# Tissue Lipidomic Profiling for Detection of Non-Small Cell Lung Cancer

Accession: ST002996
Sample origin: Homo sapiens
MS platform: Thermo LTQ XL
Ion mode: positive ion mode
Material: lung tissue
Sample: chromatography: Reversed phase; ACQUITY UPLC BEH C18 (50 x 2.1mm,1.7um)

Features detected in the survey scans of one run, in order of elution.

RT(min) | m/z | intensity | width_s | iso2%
0.40 | 266.173 | 4.8e5 | 6 | -
0.43 | 761.385 | 6.6e6 | 4 | -
0.43 | 771.874 | 6.4e6 | 4 | -
0.45 | 417.245 | 3.9e6 | 3 | -
0.45 | 316.177 | 3.3e6 | 9 | -
0.45 | 160.133 | 3.2e6 | 5 | -
0.45 | 345.213 | 2.4e6 | 3 | -
0.45 | 236.149 | 2.4e6 | 6 | -
0.45 | 258.110 | 2.1e6 | 7 | -
0.45 | 457.277 | 2.0e6 | 6 | -
0.45 | 166.053 | 1.9e6 | 7 | -
0.45 | 189.123 | 1.8e6 | 7 | -
0.45 | 214.130 | 1.2e6 | 5 | -
0.45 | 138.055 | 8.9e5 | 7 | -
0.47 | 182.081 | 7.1e6 | 11 | -
0.47 | 437.236 | 6.5e6 | 5 | -
0.47 | 144.102 | 6.4e6 | 9 | -
0.47 | 481.262 | 6.1e6 | 5 | -
0.47 | 147.076 | 5.7e6 | 14 | -
0.47 | 129.102 | 4.7e6 | 9 | -
0.47 | 527.158 | 3.8e6 | 7 | -
0.47 | 136.076 | 3.7e6 | 15 | -
0.47 | 150.112 | 3.5e6 | 9 | -
0.47 | 306.081 | 3.1e6 | 5 | -
0.47 | 229.154 | 2.8e6 | 5 | -
0.47 | 246.170 | 2.5e6 | 9 | -
0.47 | 486.319 | 2.3e6 | 7 | -
0.47 | 165.055 | 2.3e6 | 9 | -
0.47 | 569.313 | 2.0e6 | 7 | -
0.47 | 271.965 | 2.0e6 | 5 | -
0.47 | 432.280 | 1.7e6 | 9 | -
0.47 | 446.056 | 1.5e6 | 7 | -
0.47 | 189.135 | 1.2e6 | 7 | -
0.47 | 679.391 | 8.5e5 | 5 | -
0.49 | 393.209 | 7.4e6 | 5 | -
0.49 | 243.183 | 6.7e6 | 5 | -
0.49 | 349.183 | 6.7e6 | 5 | -
0.49 | 192.024 | 6.1e6 | 7 | -
0.49 | 191.040 | 5.8e6 | 7 | -
0.49 | 541.262 | 5.8e6 | 9 | -
0.49 | 292.198 | 5.0e6 | 5 | -
0.49 | 152.057 | 4.9e6 | 11 | -
0.49 | 214.006 | 4.8e6 | 7 | -
0.49 | 305.157 | 4.5e6 | 5 | -
0.49 | 247.202 | 4.1e6 | 7 | -
0.49 | 585.288 | 3.8e6 | 7 | -
0.49 | 150.014 | 3.5e6 | 5 | -
0.49 | 229.980 | 3.4e6 | 7 | -
0.49 | 374.182 | 3.4e6 | 7 | -
0.49 | 164.029 | 3.4e6 | 7 | -
0.49 | 174.039 | 3.1e6 | 5 | -
0.49 | 148.004 | 3.1e6 | 7 | -
0.49 | 189.160 | 2.9e6 | 14 | -
0.49 | 190.013 | 2.9e6 | 5 | -
0.49 | 178.009 | 2.8e6 | 5 | -
0.49 | 322.055 | 2.7e6 | 5 | -
0.49 | 629.314 | 2.5e6 | 7 | -
0.49 | 207.998 | 2.5e6 | 6 | -
0.49 | 177.025 | 2.4e6 | 7 | -
0.49 | 181.010 | 2.3e6 | 5 | -
0.49 | 219.083 | 2.2e6 | 8 | -
0.49 | 226.045 | 2.2e6 | 5 | -
0.49 | 172.094 | 2.0e6 | 5 | -
0.49 | 277.104 | 2.0e6 | 7 | -
0.49 | 102.128 | 1.9e6 | 9 | -
0.49 | 401.179 | 1.8e6 | 5 | -
0.49 | 673.340 | 1.8e6 | 7 | -
0.49 | 102.055 | 1.3e6 | 5 | -
0.49 | 133.061 | 1.1e6 | 5 | -
0.51 | 176.066 | 6.3e6 | 7 | -
0.51 | 135.003 | 6.1e6 | 6 | -
0.51 | 257.147 | 5.8e6 | 7 | -
0.51 | 210.050 | 5.5e6 | 7 | -
0.51 | 120.066 | 4.9e6 | 11 | -
0.51 | 366.152 | 4.5e6 | 7 | -
0.51 | 184.094 | 4.4e6 | 5 | -
0.51 | 226.105 | 4.3e6 | 9 | -
0.51 | 112.896 | 4.3e6 | 6 | -
0.51 | 321.131 | 4.0e6 | 6 | -
0.51 | 226.024 | 3.1e6 | 6 | -
0.51 | 207.149 | 3.0e6 | 11 | -
0.51 | 200.068 | 2.9e6 | 6 | -
0.51 | 207.014 | 2.8e6 | 7 | -
0.51 | 191.077 | 2.6e6 | 7 | -
0.51 | 199.991 | 2.6e6 | 6 | -
0.51 | 388.197 | 2.5e6 | 9 | -
0.51 | 378.250 | 2.4e6 | 11 | -
0.51 | 130.159 | 2.0e6 | 4 | -
0.51 | 180.003 | 1.7e6 | 5 | -
0.51 | 226.951 | 1.5e6 | 5 | -
0.51 | 383.182 | 1.4e6 | 5 | -
0.54 | 150.058 | 5.4e6 | 11 | -
0.54 | 412.208 | 5.3e6 | 9 | -
0.54 | 350.209 | 4.2e6 | 8 | -
0.54 | 197.101 | 4.1e6 | 9 | -
0.54 | 262.238 | 4.1e6 | 23 | -
0.54 | 182.058 | 2.3e6 | 6 | -
0.54 | 483.184 | 1.8e6 | 7 | -
0.54 | 336.123 | 1.4e6 | 6 | -
0.57 | 356.218 | 8.1e6 | 10 | -
0.57 | 428.334 | 6.9e6 | 8 | -
0.57 | 497.251 | 6.6e6 | 13 | -
0.57 | 368.218 | 5.6e6 | 8 | -
0.57 | 121.065 | 3.5e6 | 9 | -
0.57 | 379.197 | 3.4e6 | 9 | -
0.57 | 260.185 | 2.9e6 | 11 | -
0.57 | 242.079 | 2.6e6 | 9 | -
0.57 | 532.277 | 2.3e6 | 9 | -
0.57 | 106.050 | 1.5e6 | 9 | -
0.61 | 336.191 | 7.0e6 | 6 | -
0.61 | 289.103 | 6.7e6 | 10 | -
0.61 | 380.217 | 6.2e6 | 11 | -
0.61 | 333.121 | 5.9e6 | 9 | -
0.61 | 347.136 | 4.6e6 | 12 | -
0.61 | 520.277 | 4.4e6 | 12 | -
0.64 | 857.501 | 6.9e6 | 6 | -
0.64 | 678.369 | 6.8e6 | 12 | -
0.64 | 530.227 | 5.5e6 | 10 | -
0.64 | 119.086 | 4.8e6 | 10 | -
0.64 | 281.138 | 2.9e6 | 8 | -
0.67 | 1027.666 | 7.1e6 | 5 | -
0.67 | 137.071 | 7.0e6 | 14 | -
0.67 | 473.225 | 6.9e6 | 7 | -
0.67 | 305.303 | 6.9e6 | 6 | -
0.67 | 653.293 | 6.7e6 | 10 | -
0.67 | 518.297 | 6.1e6 | 14 | -
0.67 | 534.354 | 6.0e6 | 12 | -
0.67 | 475.184 | 5.7e6 | 9 | -
0.67 | 120.102 | 5.6e6 | 7 | -
0.67 | 946.438 | 5.2e6 | 5 | -
0.67 | 579.338 | 5.1e6 | 16 | -
0.67 | 373.233 | 4.6e6 | 23 | -
0.67 | 393.285 | 4.2e6 | 7 | -
0.67 | 486.281 | 3.7e6 | 9 | -
0.67 | 186.222 | 2.4e6 | 11 | -
0.69 | 801.437 | 7.3e6 | 12 | -
0.69 | 544.322 | 6.7e6 | 8 | -
0.69 | 456.270 | 5.8e6 | 7 | -
0.69 | 344.279 | 5.6e6 | 8 | -
0.69 | 334.295 | 5.4e6 | 14 | -
0.69 | 699.299 | 5.1e6 | 7 | -
0.69 | 266.234 | 2.8e6 | 24 | -
0.71 | 435.308 | 7.5e6 | 9 | -
0.71 | 294.243 | 6.8e6 | 12 | -
0.71 | 244.263 | 5.5e6 | 10 | -
0.71 | 390.238 | 4.5e6 | 9 | -
0.71 | 657.360 | 3.2e6 | 18 | -
0.71 | 434.384 | 2.9e6 | 7 | -
0.73 | 213.050 | 5.8e6 | 18 | -
0.73 | 251.102 | 5.4e6 | 20 | -
0.73 | 181.061 | 3.6e6 | 11 | -
0.75 | 547.241 | 5.6e6 | 11 | -
0.75 | 637.380 | 4.5e6 | 11 | -
0.75 | 498.317 | 2.4e6 | 11 | -
0.78 | 537.294 | 8.3e6 | 16 | -
0.78 | 544.289 | 6.6e6 | 14 | -
0.78 | 422.326 | 5.3e6 | 9 | -
0.78 | 310.067 | 4.5e6 | 12 | -
0.78 | 396.310 | 3.6e6 | 14 | -
0.78 | 715.352 | 3.5e6 | 9 | -
0.78 | 188.176 | 3.3e6 | 12 | -
0.81 | 278.247 | 8.0e6 | 12 | -
0.81 | 332.331 | 7.6e6 | 8 | -
0.81 | 620.436 | 7.2e6 | 8 | -
0.81 | 134.330 | 7.0e6 | 12 | -
0.81 | 659.376 | 6.1e6 | 15 | -
0.81 | 553.313 | 5.8e6 | 11 | -
0.81 | 334.214 | 5.0e6 | 17 | -
0.81 | 392.315 | 4.9e6 | 9 | -
0.81 | 258.279 | 4.7e6 | 12 | -
0.81 | 279.232 | 4.3e6 | 11 | -
0.81 | 318.240 | 4.0e6 | 21 | -
0.81 | 536.983 | 3.9e6 | 10 | -
0.81 | 537.665 | 3.5e6 | 10 | -
0.81 | 493.313 | 3.5e6 | 9 | -
0.81 | 597.339 | 3.3e6 | 10 | -
0.81 | 384.216 | 3.3e6 | 9 | -
0.81 | 366.129 | 2.3e6 | 8 | -
0.85 | 449.287 | 7.5e6 | 9 | -
0.85 | 354.336 | 6.7e6 | 9 | -
0.85 | 697.399 | 5.9e6 | 9 | -
0.85 | 614.247 | 5.9e6 | 15 | -
0.85 | 725.372 | 4.5e6 | 8 | -
0.85 | 427.305 | 4.3e6 | 8 | -
0.85 | 464.311 | 3.7e6 | 11 | -
0.85 | 743.432 | 3.6e6 | 10 | -
0.85 | 440.358 | 3.0e6 | 7 | -
0.85 | 372.347 | 2.7e6 | 7 | -
0.88 | 412.280 | 7.3e6 | 20 | -
0.88 | 634.451 | 7.2e6 | 6 | -
0.88 | 442.352 | 5.4e6 | 6 | -
0.88 | 386.326 | 5.3e6 | 8 | -
0.88 | 524.275 | 4.5e6 | 8 | -
0.88 | 263.237 | 4.3e6 | 13 | -
0.88 | 315.191 | 4.2e6 | 18 | -
0.88 | 500.276 | 3.8e6 | 16 | -
0.88 | 581.354 | 3.5e6 | 10 | -
0.88 | 284.294 | 3.4e6 | 16 | -
0.88 | 227.223 | 3.0e6 | 16 | -
0.88 | 662.364 | 2.7e6 | 20 | -
0.88 | 462.415 | 2.6e6 | 6 | -
0.88 | 621.349 | 2.1e6 | 9 | -
0.88 | 130.050 | 1.4e6 | 13 | -
0.91 | 530.287 | 7.4e6 | 11 | -
0.91 | 590.426 | 6.0e6 | 9 | -
0.91 | 112.087 | 5.6e6 | 29 | -
0.91 | 336.229 | 5.5e6 | 13 | -
0.91 | 320.256 | 4.5e6 | 14 | -
0.91 | 336.191 | 2.7e6 | 14 | -
0.91 | 579.376 | 2.6e6 | 26 | -
0.91 | 666.504 | 2.5e6 | 7 | -
0.91 | 611.355 | 2.4e6 | 8 | -
0.91 | 815.452 | 2.2e6 | 7 | -
0.91 | 784.412 | 2.0e6 | 7 | -
0.93 | 324.289 | 8.3e6 | 13 | -
0.93 | 573.302 | 6.9e6 | 11 | -
0.93 | 803.417 | 5.6e6 | 14 | -
0.93 | 337.273 | 5.5e6 | 11 | -
0.93 | 502.374 | 5.4e6 | 14 | -
0.93 | 774.427 | 4.4e6 | 18 | -
0.93 | 523.301 | 3.7e6 | 9 | -
0.93 | 871.408 | 3.6e6 | 11 | -
0.93 | 506.287 | 3.3e6 | 7 | -
0.93 | 458.347 | 3.1e6 | 7 | -
0.93 | 339.300 | 3.0e6 | 9 | -
0.93 | 487.257 | 2.8e6 | 13 | -
0.93 | 545.283 | 2.3e6 | 13 | -
0.93 | 824.346 | 2.1e6 | 5 | -
0.93 | 258.243 | 2.0e6 | 9 | -
0.93 | 455.311 | 2.0e6 | 6 | -
0.93 | 398.147 | 1.6e6 | 5 | -
0.93 | 725.519 | 1.4e6 | 9 | -
0.93 | 548.334 | 1.3e6 | 5 | -
0.95 | 524.299 | 6.5e6 | 11 | -
0.95 | 339.289 | 6.5e6 | 20 | -
0.95 | 850.479 | 5.5e6 | 11 | -
0.95 | 566.441 | 5.3e6 | 11 | -
0.95 | 398.232 | 4.6e6 | 9 | -
0.95 | 666.359 | 3.8e6 | 12 | -
0.95 | 410.347 | 2.2e6 | 7 | -
0.95 | 341.352 | 2.1e6 | 9 | -
0.95 | 570.355 | 2.1e6 | 7 | -
0.95 | 454.374 | 2.0e6 | 7 | -
0.95 | 594.472 | 1.8e6 | 9 | -
0.97 | 666.398 | 4.8e6 | 9 | -
0.97 | 546.318 | 2.9e6 | 9 | -
0.97 | 732.548 | 2.9e6 | 7 | -
0.97 | 581.308 | 2.5e6 | 9 | -
0.97 | 508.339 | 2.3e6 | 9 | -
0.97 | 599.318 | 2.1e6 | 9 | -
0.97 | 654.397 | 1.8e6 | 10 | -
0.97 | 252.232 | 1.6e6 | 9 | -
0.97 | 762.454 | 1.5e6 | 11 | -
0.97 | 189.160 | 1.5e6 | 21 | -
0.97 | 335.171 | 1.4e6 | 12 | -
0.97 | 350.305 | 1.3e6 | 12 | -
0.97 | 426.295 | 1.2e6 | 17 | -
0.99 | 743.361 | 7.7e6 | 9 | -
0.99 | 644.493 | 7.6e6 | 8 | -
0.99 | 819.438 | 5.8e6 | 16 | -
0.99 | 853.399 | 5.2e6 | 8 | -
0.99 | 705.405 | 5.2e6 | 13 | -
0.99 | 650.402 | 4.4e6 | 13 | -
0.99 | 688.521 | 4.3e6 | 9 | -
0.99 | 732.444 | 3.4e6 | 10 | -
0.99 | 757.401 | 3.2e6 | 18 | -
0.99 | 718.429 | 2.5e6 | 14 | -
0.99 | 878.451 | 2.5e6 | 10 | -
0.99 | 665.422 | 2.2e6 | 12 | -
0.99 | 694.429 | 2.2e6 | 8 | -
0.99 | 727.388 | 2.0e6 | 19 | -
0.99 | 366.321 | 1.9e6 | 7 | -
0.99 | 120.066 | 1.7e6 | 12 | -
0.99 | 652.381 | 1.5e6 | 6 | -
0.99 | 937.490 | 1.4e6 | 16 | -
0.99 | 984.527 | 1.3e6 | 8 | -
0.99 | 142.026 | 1.1e6 | 12 | -
1.02 | 600.467 | 8.0e6 | 10 | -
1.02 | 523.245 | 6.3e6 | 7 | -
1.02 | 342.336 | 4.6e6 | 10 | -
1.02 | 511.302 | 4.0e6 | 10 | -
1.02 | 156.077 | 3.8e6 | 47 | -
1.02 | 478.328 | 3.1e6 | 18 | -
1.02 | 350.316 | 2.8e6 | 18 | -
1.02 | 548.300 | 2.5e6 | 10 | -
1.02 | 734.430 | 2.5e6 | 10 | -
1.02 | 924.459 | 2.1e6 | 13 | -
1.02 | 596.355 | 2.0e6 | 10 | -
1.02 | 346.295 | 1.9e6 | 8 | -
1.02 | 575.379 | 1.6e6 | 10 | -
1.02 | 624.386 | 1.6e6 | 14 | -
1.02 | 412.342 | 1.5e6 | 13 | -
1.02 | 918.534 | 1.4e6 | 14 | -
1.06 | 538.312 | 7.3e6 | 9 | -
1.06 | 612.385 | 6.3e6 | 11 | -
1.06 | 444.368 | 5.7e6 | 11 | -
1.06 | 451.243 | 5.4e6 | 10 | -
1.06 | 556.298 | 5.3e6 | 21 | -
1.06 | 572.371 | 4.3e6 | 11 | -
1.06 | 344.316 | 4.1e6 | 10 | -
1.06 | 336.326 | 4.0e6 | 11 | -
1.06 | 399.357 | 3.2e6 | 8 | -
1.06 | 228.232 | 3.2e6 | 10 | -
1.06 | 462.297 | 2.8e6 | 11 | -
1.06 | 395.181 | 2.7e6 | 6 | -
1.06 | 460.244 | 2.3e6 | 11 | -
1.06 | 507.306 | 2.2e6 | 9 | -
1.06 | 676.418 | 2.1e6 | 12 | -
1.06 | 501.273 | 2.0e6 | 9 | -
1.06 | 314.305 | 1.9e6 | 13 | -
1.06 | 632.391 | 1.8e6 | 14 | -
1.06 | 422.191 | 1.5e6 | 12 | -
1.06 | 242.284 | 1.3e6 | 10 | -
1.09 | 580.360 | 7.8e6 | 16 | -
1.09 | 534.296 | 7.6e6 | 10 | -
1.09 | 326.305 | 6.5e6 | 12 | -
1.09 | 526.410 | 6.0e6 | 10 | -
1.09 | 269.258 | 5.9e6 | 8 | -
1.09 | 308.294 | 4.4e6 | 10 | -
1.09 | 452.373 | 4.3e6 | 9 | -
1.09 | 524.334 | 3.4e6 | 10 | -
1.09 | 124.083 | 2.7e6 | 9 | -
1.09 | 533.345 | 2.2e6 | 7 | -
1.09 | 312.326 | 2.0e6 | 16 | -
1.09 | 125.000 | 2.0e6 | 8 | -
1.09 | 608.356 | 1.9e6 | 11 | -
1.09 | 279.252 | 1.6e6 | 20 | -
1.09 | 577.371 | 1.6e6 | 12 | -
1.09 | 758.404 | 1.5e6 | 14 | -
1.09 | 908.512 | 1.5e6 | 18 | -
1.09 | 504.343 | 1.4e6 | 16 | -
1.09 | 664.381 | 1.3e6 | 21 | -
1.09 | 708.444 | 1.3e6 | 11 | -
1.09 | 261.221 | 1.0e6 | 12 | -
1.09 | 690.434 | 9.5e5 | 18 | -
1.12 | 424.363 | 5.7e6 | 13 | -
1.12 | 313.273 | 4.7e6 | 22 | -
1.12 | 654.331 | 4.3e6 | 8 | -
1.12 | 652.418 | 3.8e6 | 10 | -
1.12 | 949.624 | 3.6e6 | 7 | -
1.12 | 1017.687 | 3.2e6 | 7 | -
1.12 | 638.403 | 3.1e6 | 11 | -
1.12 | 436.282 | 2.8e6 | 13 | -
1.12 | 614.483 | 2.8e6 | 13 | -
1.12 | 658.509 | 2.5e6 | 10 | -
1.12 | 574.350 | 2.4e6 | 11 | -
1.12 | 637.304 | 2.3e6 | 11 | -
1.12 | 975.639 | 2.2e6 | 6 | -
1.12 | 489.318 | 2.0e6 | 12 | -
1.12 | 622.371 | 2.0e6 | 13 | -
1.12 | 473.344 | 1.6e6 | 8 | -
1.12 | 606.376 | 1.6e6 | 19 | -
1.12 | 340.293 | 1.5e6 | 19 | -
1.16 | 636.386 | 7.9e6 | 14 | -
1.16 | 620.391 | 5.7e6 | 12 | -
1.16 | 532.435 | 4.3e6 | 12 | -
1.16 | 646.407 | 3.9e6 | 11 | -
1.16 | 380.336 | 3.8e6 | 13 | -
1.16 | 363.310 | 2.8e6 | 7 | -
1.16 | 933.593 | 2.2e6 | 8 | -
1.16 | 448.317 | 2.1e6 | 13 | -
1.16 | 674.402 | 2.0e6 | 12 | -
1.16 | 429.318 | 1.9e6 | 11 | -
1.16 | 886.544 | 1.3e6 | 34 | -
1.16 | 638.437 | 1.0e6 | 11 | -
1.16 | 679.437 | 9.8e5 | 7 | -
1.16 | 928.491 | 8.5e5 | 7 | -
1.16 | 214.180 | 7.9e5 | 16 | -
1.16 | 331.146 | 7.7e5 | 6 | -
1.17 | 468.325 | 6.7e6 | 11 | -
1.17 | 666.433 | 6.5e6 | 11 | -
1.17 | 570.457 | 3.8e6 | 11 | -
1.17 | 552.329 | 3.1e6 | 11 | -
1.17 | 319.284 | 2.4e6 | 7 | -
1.17 | 531.386 | 1.5e6 | 9 | -
1.17 | 336.311 | 1.2e6 | 5 | -
1.17 | 186.044 | 1.1e6 | 19 | -
1.17 | 575.412 | 1.1e6 | 9 | -
1.19 | 473.322 | 7.0e6 | 11 | -
1.19 | 526.431 | 6.6e6 | 11 | -
1.19 | 414.357 | 6.5e6 | 12 | -
1.19 | 548.371 | 6.1e6 | 13 | -
1.19 | 508.303 | 2.1e6 | 13 | -
1.19 | 692.449 | 2.0e6 | 9 | -
1.19 | 409.271 | 1.8e6 | 7 | -
1.19 | 770.468 | 1.7e6 | 25 | -
1.19 | 128.071 | 1.6e6 | 54 | -
1.19 | 494.251 | 1.3e6 | 7 | -
1.19 | 477.357 | 1.3e6 | 15 | -
1.19 | 503.335 | 1.1e6 | 5 | -
1.19 | 1087.559 | 1.1e6 | 9 | -
1.19 | 348.287 | 9.2e5 | 9 | -
1.19 | 634.371 | 8.8e5 | 7 | -
1.21 | 482.405 | 6.9e6 | 9 | -
1.21 | 972.517 | 4.7e6 | 13 | -
1.21 | 478.277 | 4.5e6 | 7 | -
1.21 | 328.321 | 3.8e6 | 17 | -
1.21 | 1003.559 | 3.8e6 | 9 | -
1.21 | 815.442 | 3.0e6 | 16 | -
1.21 | 404.315 | 2.5e6 | 9 | -
